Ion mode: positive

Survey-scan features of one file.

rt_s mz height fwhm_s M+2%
698 546.360 1.3e2 6 -
699 537.299 9.7e2 9 9
699 543.275 1.2e2 4 -
699 261.221 2.1e2 8 -
704 597.302 1.4e2 10 -
705 337.272 2.5e2 13 -
709 279.230 2.3e2 11 -
709 522.280 2.7e2 11 -
711 454.291 1.1e2 6 -
714 496.335 2.9e2 4 -
717 335.256 3.6e2 11 -
717 489.258 1.1e2 11 -
717 336.265 9.7e1 5 -
717 433.234 1.7e2 12 -
730 454.288 9.7e2 7 6
733 496.331 2.7e3 8 8
733 518.318 1.5e2 5 -
734 480.309 9.8e1 6 -
734 579.291 1.3e2 13 -
737 522.351 9.9e2 7 7
745 335.255 9.8e1 9 -
747 480.302 1.1e2 5 -
751 480.308 1.6e2 8 -
754 522.352 9.7e2 7 8
765 546.316 1.0e2 4 -
777 509.289 1.1e2 9 -
779 531.267 1.2e2 15 -
779 509.283 1.0e2 15 -
781 747.428 1.6e2 6 26
782 659.363 1.5e2 5 -
782 895.500 6.0e2 4 20
782 531.401 4.6e2 6 10
782 711.466 3.1e2 5 12
782 873.516 2.8e2 5 17
782 549.412 2.8e2 5 -
782 466.214 9.8e1 10 -
783 890.546 1.8e2 7 22
783 465.215 1.7e2 6 -
788 545.383 1.6e2 5 16
788 747.427 1.5e2 4 -
788 532.403 1.6e2 3 -
791 353.268 1.3e2 7 -
794 417.238 2.6e2 13 -
794 263.237 1.0e2 13 -
794 457.229 1.8e2 9 -
794 869.493 1.4e2 9 14
795 337.270 6.3e2 14 6
795 491.169 1.2e2 6 -
795 435.248 1.4e2 13 -
797 491.166 1.1e2 6 -
803 353.267 1.3e2 6 -
806 483.272 1.2e2 4 -
810 448.250 9.9e1 8 -
812 893.482 2.2e2 8 21
812 529.384 1.0e2 9 -
815 302.976 1.3e2 20 -
816 987.516 1.4e2 13 -
816 1021.451 1.2e2 13 55
816 447.247 4.3e2 18 8
816 965.532 3.7e2 12 -
816 483.268 2.1e2 16 -
817 311.252 1.3e3 19 -
817 465.257 5.2e2 17 -
817 505.250 5.0e2 19 5
817 312.260 3.6e2 18 -
817 539.188 2.2e2 21 51
817 270.094 1.1e2 10 -
822 417.242 1.5e2 5 -
824 336.324 1.8e2 8 -
824 336.327 1.6e2 8 -
829 524.368 3.1e2 6 -
845 337.273 1.7e2 6 -
845 263.237 1.7e2 5 -
845 355.282 1.1e2 4 -
846 352.321 1.9e2 6 -
847 352.318 2.2e2 6 -
848 374.303 1.6e2 5 -
849 261.219 9.5e1 5 -
849 279.225 9.8e2 5 -
849 335.149 4.1e2 5 46
849 280.233 2.6e2 4 -
853 815.381 1.0e2 7 -
853 711.463 1.3e3 7 16
853 549.411 1.1e3 7 9
853 728.491 4.7e2 8 17
853 497.307 3.8e2 6 9
853 740.419 3.4e2 7 -
853 742.500 3.0e2 4 16
853 813.388 1.6e2 8 -
853 271.083 1.6e2 6 -
853 1094.649 1.2e2 4 -
853 707.395 1.2e2 6 -
853 667.375 1.1e2 6 -
854 733.446 3.8e3 7 12
854 531.398 2.2e3 8 9
854 756.523 5.3e2 4 18
854 739.420 4.8e2 7 -
854 497.310 3.7e2 6 9
854 335.256 3.6e2 5 -
854 384.189 3.0e2 9 -
854 693.454 2.2e2 7 -
854 1443.909 1.7e2 3 44
854 385.188 1.6e2 9 -
854 1095.651 1.4e2 6 -
856 433.238 1.1e2 7 -
857 271.190 2.1e2 7 -
857 767.383 1.3e2 8 55
857 353.268 9.8e1 2 -
858 263.237 1.4e2 6 -
858 600.410 2.6e3 4 19
858 599.405 5.5e2 5 -
858 617.416 4.6e2 5 13
858 583.410 4.5e2 3 -
858 633.412 4.1e2 5 14
858 616.408 2.3e2 6 -
858 615.399 2.0e2 4 -
858 672.422 1.5e2 4 -
858 565.399 1.5e2 3 -
858 581.395 1.5e2 5 -
863 466.265 1.3e2 5 -
873 763.459 1.1e2 7 -
874 466.262 2.3e2 26 -
876 505.250 4.9e2 32 -
876 270.094 1.5e2 30 -
877 447.246 8.3e2 29 -
877 539.189 2.3e2 34 -
877 256.261 3.8e2 5 -
877 541.190 1.6e2 24 -
878 465.256 7.9e2 30 -
878 311.256 2.8e2 29 -
878 448.252 2.4e2 28 -
880 637.301 1.2e3 3 10
880 682.359 2.8e2 3 12
880 654.330 1.6e2 4 -
880 737.367 1.3e2 4 -
880 659.288 2.6e2 3 -
880 726.474 2.5e2 6 14
880 541.196 1.3e2 3 -
880 683.371 1.1e2 5 -
881 731.430 1.3e3 6 13
881 529.386 3.9e2 6 12
882 967.546 9.5e1 17 36
884 467.271 1.1e2 40 -
886 743.432 1.1e2 5 -
889 873.515 1.9e2 5 17
889 874.513 9.4e1 6 -
892 282.276 5.1e2 4 -
892 314.276 1.1e2 14 -
897 314.275 9.7e1 24 -
898 354.335 1.2e2 6 -
898 354.333 1.5e2 4 -
899 376.316 2.3e2 6 -
899 313.271 4.3e2 45 -
899 508.272 1.3e2 16 -
900 337.164 4.1e2 4 43
900 263.238 1.1e2 4 -
900 829.507 2.1e2 3 -
901 735.460 4.9e2 4 13
901 243.885 9.6e1 16 -
903 541.200 1.8e2 32 -
904 621.262 1.0e2 4 -
906 975.555 1.1e2 13 25
907 143.960 1.2e2 56 -
908 111.015 7.9e2 59 -
908 507.265 5.1e2 39 -
911 100.507 2.2e2 43 -
911 139.988 2.1e2 49 -
911 111.519 1.5e2 46 -
912 112.014 4.6e2 49 -
912 113.014 9.5e1 45 -
912 871.500 9.4e1 5 -
912 508.269 1.4e2 34 -
913 591.256 4.1e2 5 -
914 829.503 2.1e2 9 17
915 141.984 1.1e2 34 -
915 589.240 3.2e2 5 -
918 593.269 2.6e3 3 11
918 463.298 9.8e1 4 -
919 423.305 1.6e2 4 -
919 184.986 1.3e2 56 -
919 441.318 1.2e2 4 -
919 615.255 1.0e2 4 -
919 112.516 9.7e1 44 -
925 334.306 1.1e2 4 -
925 733.448 9.8e1 6 18
929 141.983 1.0e2 15 -
931 441.318 1.3e2 3 -
934 593.270 1.3e2 2 -
935 600.413 2.5e2 5 -
936 617.416 2.1e2 5 -
936 599.405 1.7e2 5 -
939 937.581 1.7e2 12 22
941 571.392 4.4e2 3 12
945 507.265 1.1e2 9 -
947 395.218 3.3e2 4 41
947 397.209 1.4e2 5 -
947 975.559 1.4e2 3 21
951 711.464 2.8e2 4 -
956 813.509 3.7e2 7 -
957 284.288 9.4e2 3 -
957 285.295 2.6e2 4 -
959 617.415 2.2e2 3 -
959 600.414 3.8e2 3 17
959 599.405 3.2e2 4 -
959 633.416 1.0e2 5 -
961 367.279 9.3e2 3 -
961 250.176 9.7e1 4 -
961 311.304 1.4e3 3 -
961 293.282 2.9e2 5 -
961 349.272 2.3e2 3 -
961 389.263 2.1e2 3 -
961 310.821 1.5e2 3 -
961 619.603 1.4e2 6 -
962 620.607 1.1e2 21 -
963 222.145 1.0e2 3 -
964 811.493 1.3e2 4 -
969 580.578 9.9e1 17 -
969 606.591 9.8e1 51 -
970 599.406 9.9e1 7 -
970 319.296 4.4e2 5 -
971 336.317 1.5e3 3 -
971 337.326 5.3e2 4 -
971 290.208 1.5e2 3 -
978 607.287 1.6e2 3 -
984 610.181 1.2e2 12 -
985 580.579 9.4e1 6 -
988 813.509 1.6e2 4 -
991 324.322 2.4e2 4 -
991 101.070 1.5e2 68 -
999 413.259 1.5e3 4 6
999 391.281 5.7e2 4 -
999 803.541 4.1e2 3 14
999 149.022 1.6e2 4 -
1001 393.294 3.4e2 4 -
1007 536.163 1.1e2 5 -
1013 606.590 9.9e1 30 -
1018 957.546 3.5e2 4 -
1019 338.300 2.7e3 3 -
1019 341.536 1.3e2 4 -
1019 675.666 5.9e3 3 14
1019 338.874 2.2e3 4 -
1019 339.271 1.7e3 3 -
1019 340.377 1.5e3 3 -
1019 338.770 1.4e3 3 -
1019 339.124 1.4e3 4 -
1019 321.308 1.0e3 3 -
1019 339.877 9.9e2 2 -
1019 340.776 9.3e2 3 -
1019 339.649 8.6e2 3 -
1019 406.322 6.9e2 4 -
1019 340.165 5.9e2 3 -
1019 341.296 5.9e2 3 -
1019 339.004 5.7e2 3 -
1019 340.270 5.5e2 3 -
1019 340.923 4.7e2 3 -
1019 341.157 4.7e2 3 -
1019 322.316 3.0e2 4 -
1019 340.530 2.6e2 3 -
1019 697.655 2.6e2 4 -
1019 360.323 2.2e2 5 -
1019 407.330 1.7e2 4 -
1019 303.304 1.5e2 5 -
1019 341.671 1.4e2 3 -
1019 341.027 1.1e2 4 -
1019 1274.915 1.0e2 4 -
1020 959.562 2.2e3 8 20
1020 954.607 3.5e2 7 23
1020 613.486 1.5e2 7 -
1020 962.564 1.3e2 8 -
1020 649.650 1.1e2 4 -
1020 374.300 9.7e1 3 -
1020 228.194 2.1e2 5 -
1020 266.171 2.1e2 5 -
1021 312.323 5.1e2 4 -
1021 250.175 4.2e2 7 -
1022 1027.557 1.5e2 5 21
1023 933.512 2.4e2 10 23
1023 608.606 9.9e1 8 -
1024 893.482 1.7e2 10 -
1024 853.450 1.3e2 10 -
1025 419.313 1.7e2 13 -
1025 442.299 9.9e1 16 -
1026 750.517 8.2e2 6 15
1026 685.430 5.0e2 6 15
1026 764.529 4.3e2 6 17
1026 708.508 3.1e2 6 -
1026 763.516 2.3e2 6 -
1026 663.450 1.8e2 6 19
1026 694.494 1.2e2 6 -
1026 632.603 1.0e2 39 -
1026 664.452 1.0e2 5 -
1026 742.494 1.0e2 5 -
1028 441.294 3.0e2 17 -
1028 580.573 1.1e2 45 -
1028 592.577 1.2e2 15 -
1030 596.604 1.0e2 34 -
1032 622.622 1.2e2 12 -
1032 648.633 1.0e2 18 -
1033 644.597 9.6e1 9 -
1034 610.618 9.7e1 25 -
1034 620.604 1.3e2 38 -
1034 650.643 1.0e2 17 -
1034 646.617 9.7e1 10 -
1035 594.587 1.1e2 23 -
1035 618.588 1.1e2 47 -
1035 578.563 1.0e2 5 -
1037 608.601 1.1e2 17 -
1038 634.612 1.1e2 6 -
1038 566.561 1.0e2 22 -
1039 621.430 4.6e2 16 -
1039 421.326 9.5e1 14 -
1040 634.619 1.2e2 30 -
1043 622.617 1.2e2 29 -
1044 226.952 1.2e2 23 -
1044 594.592 1.1e2 8 -
1045 622.431 1.7e2 4 -
1045 604.573 9.4e1 22 -
1046 797.508 8.2e3 3 14
1046 1022.646 1.1e2 5 -
1046 771.459 9.8e2 3 14
1046 792.556 8.4e2 4 18
1046 731.427 6.9e2 3 13
1046 691.399 5.6e2 3 -
1046 865.498 5.1e2 3 17
1046 821.535 4.1e2 5 -
1046 753.400 3.1e2 3 -
1046 1573.048 2.6e2 2 -
1046 833.463 1.6e2 4 -
1046 813.491 1.4e2 3 -
1046 806.570 1.4e2 2 -
1047 1021.639 1.7e2 5 -
1047 608.604 1.2e2 22 -
1049 648.625 9.5e1 5 -
1050 636.633 1.1e2 31 -
1051 594.589 1.2e2 14 -
1052 592.568 9.8e1 11 -
1052 566.558 9.7e1 35 -
1052 650.648 9.5e1 14 -
1053 606.590 1.2e2 36 -
1053 648.630 1.1e2 13 -
1053 664.652 1.1e2 12 -
1053 610.613 9.8e1 17 -
1056 171.184 2.1e2 3 -
1056 100.111 1.0e2 3 -
1056 144.981 3.1e2 5 -
1056 146.980 1.6e2 4 -
1057 265.962 1.2e2 20 -
1059 498.897 1.6e2 11 -
1060 430.910 2.9e2 12 -
1060 362.925 1.6e2 7 -
1060 770.846 1.7e2 10 -
1061 226.950 3.6e2 12 -
1061 566.885 1.9e2 10 -
1061 702.860 1.8e2 11 -
1061 906.824 1.1e2 6 -
1062 838.834 1.5e2 10 -
1062 974.809 1.0e2 10 -
1062 838.826 1.6e2 6 -
1063 634.874 1.6e2 11 -
1064 636.636 1.0e2 4 -
1064 620.599 9.9e1 6 -
1066 594.591 1.0e2 8 -
1066 606.589 9.9e1 5 -
1066 592.573 9.6e1 11 -
1067 620.605 9.5e1 7 -
1068 366.369 2.1e2 2 -
1069 490.812 4.3e2 2 -
1069 453.780 2.8e2 2 -
1069 488.816 1.1e2 2 -
1069 149.953 2.4e2 2 -
1069 299.885 1.6e2 2 -
1069 151.951 1.5e2 2 -
1069 115.964 1.4e2 3 -
1069 223.987 1.2e2 5 -
1069 102.030 1.1e2 2 -
1070 284.906 1.0e2 4 -
1070 182.967 2.2e2 4 -
1071 258.881 1.7e2 2 -
1073 213.888 1.2e2 5 -
1073 242.883 1.2e2 5 -
1073 313.812 9.8e1 5 -
1073 341.809 9.5e1 5 -
1073 258.886 1.9e2 4 -
1074 282.910 1.1e2 5 -
1075 158.960 4.3e2 17 -
1075 128.952 1.8e2 18 -
1076 128.950 1.9e2 10 -
1076 110.017 1.7e2 18 -
1076 182.982 1.5e2 4 -
1076 111.979 1.0e2 7 -
1078 234.947 1.3e2 12 -
1079 154.990 1.5e2 15 -
1080 130.966 2.5e2 20 -
1080 193.920 1.1e2 17 -
1084 113.960 5.8e2 30 -
1085 182.984 1.1e2 14 -
1089 246.860 9.7e1 7 -
1092 141.956 5.8e2 48 -
1094 246.862 1.1e2 8 -
1095 258.884 1.1e2 20 -
